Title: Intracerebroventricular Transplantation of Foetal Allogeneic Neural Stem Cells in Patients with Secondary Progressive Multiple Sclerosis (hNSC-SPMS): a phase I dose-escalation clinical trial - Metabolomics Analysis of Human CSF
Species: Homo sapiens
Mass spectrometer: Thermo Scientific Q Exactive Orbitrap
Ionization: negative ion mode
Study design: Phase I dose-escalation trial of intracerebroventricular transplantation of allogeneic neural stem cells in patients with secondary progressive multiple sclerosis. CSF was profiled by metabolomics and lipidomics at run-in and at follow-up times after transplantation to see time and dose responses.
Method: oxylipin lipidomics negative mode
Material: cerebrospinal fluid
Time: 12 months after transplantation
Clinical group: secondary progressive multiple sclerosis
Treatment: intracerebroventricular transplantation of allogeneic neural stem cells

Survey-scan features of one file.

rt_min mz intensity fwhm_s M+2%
4.36 419.3016 9.9e5 4 4
4.37 417.2858 9.5e5 2 -
4.39 210.0659 8.4e5 3 -
4.39 150.9878 6.1e5 3 -
4.39 118.9611 3.1e5 3 -
4.40 165.0398 3.4e8 2 7
4.40 149.0084 1.8e8 2 7
4.40 166.0395 3.3e7 3 4
4.40 150.0080 1.8e7 2 4
4.40 209.0664 9.4e6 3 7
4.40 423.0739 2.1e6 3 54
4.40 387.0972 1.9e6 2 20
4.40 167.0191 1.5e6 3 10
4.40 433.1026 1.2e6 2 22
4.40 116.9272 9.1e5 36 -
4.40 419.0507 7.4e5 2 19
4.40 211.0457 7.3e5 3 -
4.40 135.0470 7.0e5 2 -
4.40 207.0872 4.2e5 3 -
4.40 371.0657 3.9e5 3 -
4.41 309.1741 5.9e5 3 -
4.41 164.8208 5.7e5 1 -
4.41 169.0337 4.2e5 3 -
4.41 165.2607 1.8e6 2 7
4.41 164.8177 1.5e6 2 -
4.42 165.2637 3.9e5 2 -
4.43 327.2540 3.5e5 2 -
4.47 389.0766 1.3e8 2 18
4.47 435.0819 6.3e7 2 19
4.47 449.0432 1.6e7 2 24
4.47 599.0603 8.2e6 2 37
4.47 671.1000 7.4e6 2 46
4.47 521.0827 4.2e6 2 30
4.47 299.0265 3.2e6 2 -
4.47 495.0489 2.9e6 2 22
4.47 377.0040 1.9e6 2 15
4.47 393.0699 1.3e6 2 -
4.47 279.1635 1.2e6 2 5
4.47 457.0643 1.0e6 3 17
4.47 509.0095 9.8e5 2 28
